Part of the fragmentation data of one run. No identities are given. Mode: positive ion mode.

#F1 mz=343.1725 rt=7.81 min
257.0570 7
220.0580 15
217.0031 15
216.0721 10
202.0750 30
162.9841 9
159.0410 12
144.9740 12
143.0660 23
123.0350 29
104.9710 9
102.1370 13
90.9631 37
80.9201 100

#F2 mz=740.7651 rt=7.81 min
508.6190 12
428.7670 13
426.8981 13
410.8870 18
400.9430 18
352.7971 19
342.8300 21
332.7470 14
284.8740 19
274.8990 14
226.9860 42
216.9391 100
206.9400 13
80.9130 22

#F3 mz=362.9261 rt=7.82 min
304.9030 8
302.9460 3
244.9320 5
226.9030 9
158.9451 59
148.9590 3
90.9731 100

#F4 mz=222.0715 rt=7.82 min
204.0390 100
202.0230 4
173.9700 3
165.9980 6
91.9881 14
90.9970 24
80.9290 3
74.0061 12
73.0461 21

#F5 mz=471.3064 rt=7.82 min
424.3360 13
413.0710 9
371.2040 51
331.1331 19
324.1750 6
302.2610 7
216.9940 6
209.2080 6
202.1530 15
184.1060 17
164.9711 17
123.0490 29
102.0820 100
84.1020 6

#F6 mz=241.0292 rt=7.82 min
234.0070 8
216.0101 67
214.0460 24
175.8930 36
168.0430 38
159.9541 47
157.9740 100
126.1151 51
123.0720 10
114.0441 22
100.9950 14
99.0320 14
86.0120 63
57.0120 8

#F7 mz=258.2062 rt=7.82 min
240.0310 37
230.1150 19
215.9991 15
201.1600 19
200.0060 36
158.0790 92
140.0831 18
123.0680 56
118.1301 36
102.0760 31
100.9960 58
81.0611 30
57.9350 100
56.9920 21

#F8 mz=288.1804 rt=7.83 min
219.9600 14
165.0790 22
162.0430 61
156.0590 14
147.1400 39
143.9821 18
123.1011 38
100.0790 19
84.9951 69
82.9150 23
80.9250 15
74.0500 100
72.0061 17
58.0350 13

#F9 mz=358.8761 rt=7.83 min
301.1581 80
300.7830 100
242.8831 73
240.8490 46
232.8790 70
230.9140 44
222.9841 66
123.1650 42
104.9700 93
100.0120 42
99.0051 88
97.0061 64
82.8890 53
80.9110 99

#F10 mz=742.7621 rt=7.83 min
560.8680 28
452.8120 24
450.9111 22
420.8461 32
412.8030 38
403.2551 20
402.8120 32
344.8980 37
315.0651 21
304.9411 19
226.9340 62
218.8840 35
216.9270 100
80.9611 30

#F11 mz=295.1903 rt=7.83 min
227.0461 20
225.0141 97
216.1711 5
202.1021 7
158.9321 23
143.1800 5
123.0431 11
102.0691 7
91.0161 100
84.0851 3
81.0141 7
73.0591 15
56.9650 3

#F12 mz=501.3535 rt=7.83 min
471.2800 15
433.0310 14
401.2630 33
369.1381 16
343.1841 17
257.0691 26
216.1731 15
203.1120 50
200.1490 65
195.0180 18
184.0680 21
123.1510 38
102.1261 100
80.9861 15

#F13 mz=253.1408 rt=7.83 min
235.2620 30
221.1210 21
197.0510 49
184.8631 28
179.1221 22
175.2010 21
140.9170 45
135.0020 100
121.0690 30
99.0290 72
95.1190 45
82.9980 20
80.9410 55
57.0060 51

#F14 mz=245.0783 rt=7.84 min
245.0800 100
226.9940 11
204.0730 7
202.0780 10
177.0120 6
145.0961 24
126.0260 8
105.0650 6
102.0681 12
99.1270 8
84.1040 21
83.0880 6
80.9560 6
54.9800 6

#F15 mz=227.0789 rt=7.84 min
90.9081 100
83.0810 11
72.9700 4
54.9351 21

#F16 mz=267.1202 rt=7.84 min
249.0010 12
225.1130 16
209.1550 17
193.0890 9
188.9910 13
140.9240 20
135.0330 10
133.1231 13
98.9950 13
91.0520 11
88.9620 10
82.8661 51
80.8911 100
56.9971 12

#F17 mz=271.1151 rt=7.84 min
242.9690 6
229.0120 6
220.9980 6
213.0720 5
202.9020 9
202.0360 5
145.0420 9
142.0140 6
134.9220 100
123.1040 8
117.0461 7
104.9850 45
82.9861 9
80.9670 14

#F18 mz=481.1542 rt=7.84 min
412.9911 25
344.9640 32
300.9920 22
276.9530 31
230.9440 21
226.9220 47
218.9731 95
216.9660 100
208.9270 32
164.8530 38
158.9671 52
134.9590 20
90.9560 60
82.9230 43

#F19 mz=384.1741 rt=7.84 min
366.1821 5
326.0400 5
279.0981 20
253.0251 100
247.9290 6
242.9481 5
221.1351 5
210.0590 8
204.1100 9
203.0571 11
158.0780 10
123.1410 7
81.0250 5
58.9510 5

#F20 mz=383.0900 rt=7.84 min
342.9160 6
324.9200 7
322.8000 5
264.9550 5
256.8670 5
246.9510 9
244.9391 5
242.0290 17
216.0660 7
202.9691 100
188.9801 5
134.9731 13
82.9351 5
80.9031 18

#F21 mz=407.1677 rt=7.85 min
292.7660 12
290.9950 18
288.9130 13
280.9460 10
270.9760 39
230.9520 10
226.9110 10
220.8691 9
203.0401 40
144.9341 10
134.9751 100
90.9591 13
82.9830 15
80.9201 19

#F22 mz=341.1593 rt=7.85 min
325.0121 39
283.0081 21
272.8850 39
244.9350 21
222.7970 17
209.1411 21
204.9740 29
160.9700 18
146.9820 17
123.0231 16
99.0610 50
91.0080 100
80.9581 38
72.9851 90

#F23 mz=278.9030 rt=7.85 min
220.9750 16
218.9810 4
149.0000 100
142.9660 7
105.0540 4
90.9290 9
82.9100 9
80.9591 44
60.9971 15
56.9670 13

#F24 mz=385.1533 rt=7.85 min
300.9660 18
250.9610 21
241.0940 29
238.9850 20
227.0580 64
225.0491 42
222.9910 29
221.0080 20
191.0430 23
149.0031 27
143.0630 24
135.0170 100
123.1090 24
81.0081 47

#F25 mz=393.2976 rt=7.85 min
246.0520 41
216.1040 41
209.0030 42
202.1610 93
199.9400 40
193.0840 70
184.0631 62
176.0430 38
143.0680 58
123.0580 100
102.0701 73
84.0270 47
81.0030 56
57.0580 37

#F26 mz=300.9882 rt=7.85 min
283.0950 25
242.7770 30
216.1050 40
202.1140 33
143.0590 32
124.0850 44
123.1330 66
105.0110 57
102.0981 38
96.9160 21
87.0660 47
86.0701 100
82.9361 22
80.9800 36

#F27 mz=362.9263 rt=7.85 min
305.8870 13
227.9080 25
222.9881 10
202.1810 13
176.0070 20
169.9680 14
159.9740 52
158.9820 40
149.0140 10
123.1431 19
119.9580 15
91.9520 26
90.9330 100
80.9400 16

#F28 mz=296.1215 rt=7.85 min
253.0331 19
228.0090 19
227.0210 14
225.9970 100
224.9801 48
216.0411 5
210.0181 8
159.9861 14
91.9940 12
91.0551 37
87.0410 5
80.9630 5
74.0240 9
73.0380 24

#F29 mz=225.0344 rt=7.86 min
209.0760 4
165.0061 3
147.0390 5
123.1290 3
116.9781 8
105.0721 83
99.0660 4
97.0470 3
95.0790 3
81.0760 40
79.0520 14
68.9871 3
57.0080 4
54.9390 100

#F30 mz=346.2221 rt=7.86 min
291.2111 16
288.9980 22
287.0700 15
247.0570 49
246.1410 30
224.0860 100
206.0381 14
142.9750 18
124.0991 19
123.1110 24
103.1290 34
102.0910 79
91.0001 20
80.9590 34

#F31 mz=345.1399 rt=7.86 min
345.1360 93
287.0630 10
224.9190 5
221.9671 100
219.0380 6
204.0650 36
188.9480 7
158.9431 5
140.8891 5
123.0290 7
102.0920 12
91.0301 24
82.9260 24
80.9090 29

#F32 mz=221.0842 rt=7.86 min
209.0720 18
205.0320 34
177.0921 7
163.0630 7
148.9980 100
121.1070 6
107.0650 7
104.9760 9
96.9260 8
95.0730 9
92.9881 20
91.0640 40
75.0950 17
73.0520 40

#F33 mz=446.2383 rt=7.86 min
360.0050 68
359.0070 24
346.2250 10
342.1341 18
246.0791 15
203.0840 14
202.0480 23
167.1450 15
150.0251 11
149.0840 16
123.1000 10
99.0011 100
91.0060 22
73.0161 24

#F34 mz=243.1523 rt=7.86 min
202.1070 29
193.0891 14
145.0740 12
143.0741 26
128.1221 6
123.0041 34
116.0200 6
103.0200 10
102.1050 100
85.0840 12
84.0800 8
81.0260 22
61.9680 9
57.0000 16

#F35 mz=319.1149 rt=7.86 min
261.0200 14
258.8401 9
225.0700 43
202.9881 100
191.0220 20
144.9970 14
142.9790 13
138.8600 16
135.0260 72
121.0321 81
99.0090 14
91.0460 12
82.9560 13
80.9390 87

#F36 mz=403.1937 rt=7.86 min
296.1941 69
239.9770 66
238.9330 25
226.0121 100
224.9440 82
222.1190 48
221.1600 36
216.9740 22
148.9520 28
123.0350 35
100.0451 22
99.0811 57
91.0060 29
80.9660 45

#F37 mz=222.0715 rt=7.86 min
203.1040 4
164.9780 3
163.9560 4
142.9970 5
123.1441 4
105.0330 4
95.0041 15
93.0640 3
91.0431 100
80.9850 3
73.0120 53
58.0010 4

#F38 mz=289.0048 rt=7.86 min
231.0320 5
228.9790 4
220.9460 10
168.9470 9
166.0231 64
162.8990 5
148.0891 100
104.9721 10
99.0291 4
90.9550 80
87.9660 6
82.9860 4
80.9690 10
64.9660 5

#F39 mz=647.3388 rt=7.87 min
611.3130 10
433.1641 55
386.3750 15
386.0311 18
309.0061 6
298.2191 15
282.9250 8
242.2490 11
216.1051 100
202.1161 11
176.1630 6
158.8330 11
123.1070 28
81.0000 7

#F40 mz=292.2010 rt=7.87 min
216.0790 53
202.0680 62
185.0880 57
176.0530 100
162.0930 30
159.0160 30
143.0421 34
123.1650 77
102.0310 24
86.0490 49
84.1070 35
82.9300 38
80.9811 61
69.0831 24

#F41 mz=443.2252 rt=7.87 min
343.2910 16
299.0351 23
285.0720 16
249.0990 41
239.0531 100
221.0831 69
191.0360 24
170.9530 17
166.9970 23
149.0600 26
143.0560 23
133.0780 20
123.0790 21
102.0200 19

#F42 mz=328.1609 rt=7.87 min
328.1620 100
239.0891 86
228.1140 44
225.0630 29
221.0900 71
216.0931 29
202.1360 87
144.9691 29
143.1001 51
133.9610 19
123.1080 64
99.0490 18
84.1101 25
81.0991 37

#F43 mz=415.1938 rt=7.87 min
345.0310 29
288.9310 23
279.0280 20
226.9491 8
220.9500 37
218.9510 15
209.0690 10
159.0060 15
142.9720 43
123.0120 20
119.1050 100
91.0120 47
82.9710 14
80.9420 28

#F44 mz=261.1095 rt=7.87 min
243.1710 3
219.0450 5
215.0430 3
203.0880 13
201.1481 5
158.9640 4
145.0600 7
142.8960 3
134.9420 96
132.9080 3
123.0761 4
104.9621 3
82.8901 14
80.9000 100

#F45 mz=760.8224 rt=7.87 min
556.7620 18
528.6880 16
506.7710 16
488.8621 21
430.9350 14
420.9451 26
392.8690 15
353.0750 25
294.9940 20
256.9520 15
226.9460 100
216.8920 56
158.8160 14
91.0370 18

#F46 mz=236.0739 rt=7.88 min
219.0760 100
217.9761 3
180.1360 16
179.1111 6
176.1131 6
141.0551 60
105.0710 6
104.1250 5
101.9750 4
94.9820 46
76.9950 11
58.9990 4
57.9981 5
56.9720 17

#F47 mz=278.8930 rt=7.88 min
220.9530 15
162.9400 4
149.0251 100
142.9650 8
90.9871 12
82.9710 12
80.9130 49
60.9421 12
56.9401 11

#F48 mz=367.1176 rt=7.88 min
299.0001 17
270.9930 17
248.9910 32
243.9500 100
240.9210 26
226.1551 16
225.8410 25
202.9970 16
190.9740 22
162.8600 16
135.0370 19
104.9591 46
90.9831 20
80.9480 38

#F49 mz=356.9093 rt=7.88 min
289.0660 26
286.9590 18
250.2110 30
240.9131 20
230.9241 23
220.9180 89
216.1371 50
202.1730 29
159.0231 26
143.0941 55
123.1640 40
104.9590 20
90.9911 100
80.9420 47

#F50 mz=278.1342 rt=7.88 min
236.0391 14
222.0560 100
216.0240 15
210.0221 15
206.0720 30
203.9810 89
202.0500 22
171.1010 25
162.0600 20
160.0130 12
123.1220 20
97.0731 12
80.9470 25
57.9320 33

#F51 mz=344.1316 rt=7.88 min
226.1660 7
220.0540 5
216.1160 8
203.0331 100
163.9601 15
159.0490 7
149.9281 6
144.1290 21
123.1620 17
102.0840 10
90.9520 8
86.0750 9
82.9501 5
81.0180 20

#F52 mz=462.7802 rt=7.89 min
431.0070 32
361.0030 97
360.1080 31
356.6580 49
345.9710 41
260.1340 100
226.0060 46
216.0591 56
209.9610 30
202.1261 83
134.0141 71
102.0570 84
91.0080 35
80.9970 84

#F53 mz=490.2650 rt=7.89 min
432.1731 16
390.1860 35
353.9631 14
258.7560 13
256.7150 13
255.9151 13
246.1051 100
206.0741 14
159.9470 15
123.1531 66
102.0930 85
98.9540 24
90.9940 13
80.9530 33

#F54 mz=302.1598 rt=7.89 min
202.0491 25
176.0660 7
170.0730 3
162.1220 5
145.0600 5
128.0780 4
123.1031 36
102.0571 100
99.0930 14
85.9970 5
80.9850 9
62.0420 7
57.9571 8

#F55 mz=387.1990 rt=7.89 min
301.0891 31
271.0100 35
255.0500 39
250.9910 37
241.0220 51
227.0430 85
225.0711 57
223.1051 33
221.0180 38
191.0050 43
149.0181 31
135.0531 100
123.1080 34
80.9080 61

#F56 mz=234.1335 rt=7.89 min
217.0820 93
216.1280 13
198.9821 15
175.9971 42
173.1020 100
154.9900 87
129.0570 16
111.0660 57
101.0430 13
97.0400 12
84.0731 27
82.9850 21
80.9180 16
56.9630 14

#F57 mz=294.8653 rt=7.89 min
227.0361 17
225.0760 79
216.1130 7
202.0470 11
158.9440 28
145.0670 4
143.1010 7
123.0721 13
102.1070 9
91.0171 100
84.0561 3
81.1121 10
73.0311 16
56.9471 4

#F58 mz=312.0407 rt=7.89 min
264.0851 25
253.9491 8
240.0540 53
239.2530 11
238.9021 10
226.0750 24
224.9711 12
222.0571 39
221.0800 24
176.0340 100
107.9601 9
91.0130 22
85.0580 7
72.9720 17

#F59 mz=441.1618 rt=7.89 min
352.2021 38
341.1820 25
324.9490 25
315.1900 35
246.8950 24
188.9631 24
184.1380 32
140.0681 35
134.9891 43
123.0841 31
101.9660 63
99.0291 100
90.9761 31
80.9471 72

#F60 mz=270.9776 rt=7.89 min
242.8260 8
220.8970 7
213.0381 6
203.1380 9
202.1280 5
197.1140 5
164.9770 6
144.8430 8
134.9810 100
123.1240 11
116.9181 8
104.9881 48
82.9901 12
81.0390 16

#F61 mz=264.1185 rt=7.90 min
222.0840 100
221.0990 4
205.9820 6
204.0641 56
201.9980 3
144.1760 8
123.0711 4
102.0571 7
82.9800 4
81.0560 5
57.9661 8

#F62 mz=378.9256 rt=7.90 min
321.0190 34
310.8930 30
260.0750 16
242.9230 34
231.0000 18
215.9980 20
198.8480 19
174.9310 24
142.9991 32
134.9350 46
123.0480 26
106.9330 16
82.9360 46
80.9301 100

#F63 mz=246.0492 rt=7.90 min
203.9830 23
189.0891 44
163.9520 41
146.1130 36
145.0610 23
120.0421 22
115.0960 27
102.1060 100
101.1230 57
99.0021 49
85.0311 16
84.0691 46
73.0330 19
62.0020 18

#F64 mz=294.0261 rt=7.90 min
225.9660 54
221.0940 37
203.0990 49
201.9980 67
176.0370 69
171.0700 29
164.0500 100
162.9440 31
156.9300 27
144.9880 37
123.9600 25
102.0530 77
80.9000 56
57.9340 25

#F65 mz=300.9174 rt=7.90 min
242.9580 58
242.0520 35
232.9040 32
222.8880 31
216.1320 42
202.0620 49
143.1290 42
124.0620 40
123.0540 80
104.9601 67
102.0940 59
87.1060 48
86.1131 100
80.9930 52

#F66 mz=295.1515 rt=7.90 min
227.0170 19
224.9980 97
216.1300 8
202.1080 11
193.1171 4
159.0161 25
143.0400 7
123.1291 13
102.0780 11
90.9530 100
83.9951 4
81.0340 10
72.9991 23
56.9841 6

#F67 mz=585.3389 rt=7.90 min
485.2610 31
467.3241 12
402.1010 11
385.2380 43
371.2000 81
324.2101 12
302.1340 17
284.2040 92
216.1570 100
202.0271 58
184.1530 54
123.1631 42
102.0070 70
84.0680 13

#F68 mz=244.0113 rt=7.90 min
226.0880 28
164.0120 36
159.9610 26
144.0840 100
123.0680 33
104.1011 38
103.0400 37
102.0451 85
87.0780 43
84.9631 89
83.0280 83
81.0020 28
57.0020 28
54.9361 57

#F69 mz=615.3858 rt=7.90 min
555.2510 20
515.2520 57
401.2721 80
371.1330 25
343.1541 20
314.0960 29
298.0861 15
246.2270 17
216.1920 100
202.0860 27
199.9310 15
169.9990 18
123.0730 50
80.9661 31

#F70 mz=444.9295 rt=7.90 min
358.9380 100
340.9650 21
308.9130 17
248.9690 13
240.9250 30
190.9160 16
167.0170 16
158.9100 17
148.9940 23
135.0710 38
105.0450 16
91.0670 43
80.9181 17
73.0591 28

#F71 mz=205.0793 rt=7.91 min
165.9561 38
164.9830 11
163.9641 15
163.0150 5
148.9770 5
147.1110 8
123.0540 4
119.1021 4
109.0841 4
91.0090 4
89.1150 6
80.9191 100
56.9741 5
44.9260 9

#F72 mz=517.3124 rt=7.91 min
470.4011 32
449.3751 95
385.1801 24
313.0350 31
311.1190 24
302.3640 25
302.0270 22
255.1770 24
239.0341 46
224.9790 42
220.9780 47
200.1580 41
123.0810 43
102.1011 100

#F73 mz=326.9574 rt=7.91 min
268.9130 29
251.0140 16
233.0950 37
230.9740 14
208.9570 12
190.9641 100
188.9950 17
174.9490 15
152.9710 18
142.9440 16
122.9391 15
98.9950 87
82.9460 35
80.9331 79

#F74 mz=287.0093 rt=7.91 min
226.8970 7
218.9680 8
208.9550 9
201.0011 8
189.0370 15
170.9940 8
166.9020 23
161.0750 12
159.0060 7
111.1110 8
99.0330 13
90.9331 32
82.8960 100
80.9470 21

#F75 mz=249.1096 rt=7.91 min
232.0670 24
204.0401 21
202.0670 100
194.1280 16
159.0480 43
144.9671 92
133.9920 21
102.1350 55
100.9110 25
99.0530 75
84.0460 74
81.0640 84
57.9271 37
54.9010 17

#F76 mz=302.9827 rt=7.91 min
244.9260 100
242.9900 29
235.0180 24
203.0760 16
188.8340 12
177.0090 20
175.0170 16
167.0500 31
123.1460 20
103.1150 27
102.0800 44
99.0540 15
90.9680 33
80.9601 20

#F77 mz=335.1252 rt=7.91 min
277.2110 15
267.0750 9
219.0180 13
216.9541 20
214.9290 11
198.8840 15
148.9790 19
140.8820 16
123.0701 9
102.1340 10
91.0140 28
83.9830 11
82.9150 42
80.8931 100

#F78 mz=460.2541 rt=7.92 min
460.2541 87
360.1330 37
320.2010 11
299.9600 5
246.1120 84
240.0750 5
225.0920 6
216.1490 100
206.0390 5
166.9230 5
159.1010 17
145.1220 5
123.1180 38
102.0711 17

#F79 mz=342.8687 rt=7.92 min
256.9520 5
216.9830 11
216.1280 9
215.1660 7
202.0681 21
158.9270 11
148.9191 7
145.0310 9
143.0940 17
123.1570 23
104.9430 5
90.9370 38
84.0640 6
80.9550 100

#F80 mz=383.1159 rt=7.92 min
324.9580 12
323.0581 5
314.8141 5
266.9890 6
256.9310 6
246.9281 9
241.8820 22
215.9510 11
208.9471 6
203.0840 100
188.9870 8
134.9340 13
82.9240 6
81.0330 11

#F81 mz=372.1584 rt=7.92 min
372.1600 100
356.0940 9
285.9861 17
250.0930 9
246.1830 10
216.1010 30
202.0851 11
176.0880 79
158.1300 20
143.0891 18
111.0281 9
102.1000 11
90.9940 11
72.9471 12

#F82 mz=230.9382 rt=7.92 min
212.9760 31
203.0080 9
185.1840 8
170.9990 14
162.9111 30
161.0990 11
156.9390 13
149.1411 10
104.9880 63
90.9801 13
82.9800 16
80.9670 54
64.9201 100
62.9370 24

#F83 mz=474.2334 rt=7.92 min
474.2331 81
338.1571 6
286.2120 5
260.2080 87
258.1310 5
219.9950 9
216.0950 100
202.1271 5
176.1451 6
159.1670 7
158.8571 9
123.0960 39
102.1350 11
81.0591 5

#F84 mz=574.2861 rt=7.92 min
438.8391 5
433.3970 6
386.3481 6
375.7471 4
360.2031 76
320.2400 7
311.9630 7
242.1830 7
216.1931 100
175.9821 14
158.9621 29
123.1150 30
114.9540 5
81.0630 8

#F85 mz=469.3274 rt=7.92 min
469.3210 100
409.2931 2
369.1830 9
343.0670 3
329.3170 2
286.0820 3
184.0040 3
168.1310 12
128.1541 2
123.0600 5
119.0310 2
102.0751 28
86.1200 3
80.9280 2

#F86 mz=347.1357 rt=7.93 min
288.9800 30
286.9750 16
247.0880 41
246.1030 17
230.9920 22
223.9860 58
220.9150 18
206.1660 17
142.9211 26
123.0990 15
103.1190 22
102.0930 54
90.9090 51
80.9641 100

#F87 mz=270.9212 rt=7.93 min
242.8880 9
220.8471 6
213.0401 5
203.0130 13
144.9680 6
142.9730 4
142.0570 4
135.0441 100
123.1000 8
117.0930 8
105.0210 46
90.9051 7
82.8850 10
80.9520 15

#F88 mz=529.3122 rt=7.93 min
511.4620 21
482.3321 16
469.1590 17
429.2510 44
389.2250 17
385.2261 16
271.0110 14
228.1820 13
222.7910 13
184.2090 27
137.0840 11
123.0510 29
102.0380 100
84.1001 11

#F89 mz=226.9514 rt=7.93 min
90.9721 100
83.0770 9
73.0070 3
55.0141 14

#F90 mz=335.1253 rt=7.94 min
218.1470 14
209.9970 100
199.9790 58
182.1941 26
162.0571 34
154.9010 17
143.1421 18
135.0030 16
123.1040 28
122.1290 20
97.0470 23
84.0491 19
83.1020 16
80.9100 50

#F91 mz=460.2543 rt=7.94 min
361.2470 78
247.1400 73
246.1411 73
241.0420 20
239.1140 21
226.9050 24
224.9330 29
217.1201 95
216.0871 100
158.9680 20
149.0411 24
124.0520 21
123.0510 52
101.9990 24

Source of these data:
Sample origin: Homo sapiens
Mass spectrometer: Orbitrap Eclipse
Material: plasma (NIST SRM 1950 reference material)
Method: MS/MS in quadrupole linear ion trap
Title: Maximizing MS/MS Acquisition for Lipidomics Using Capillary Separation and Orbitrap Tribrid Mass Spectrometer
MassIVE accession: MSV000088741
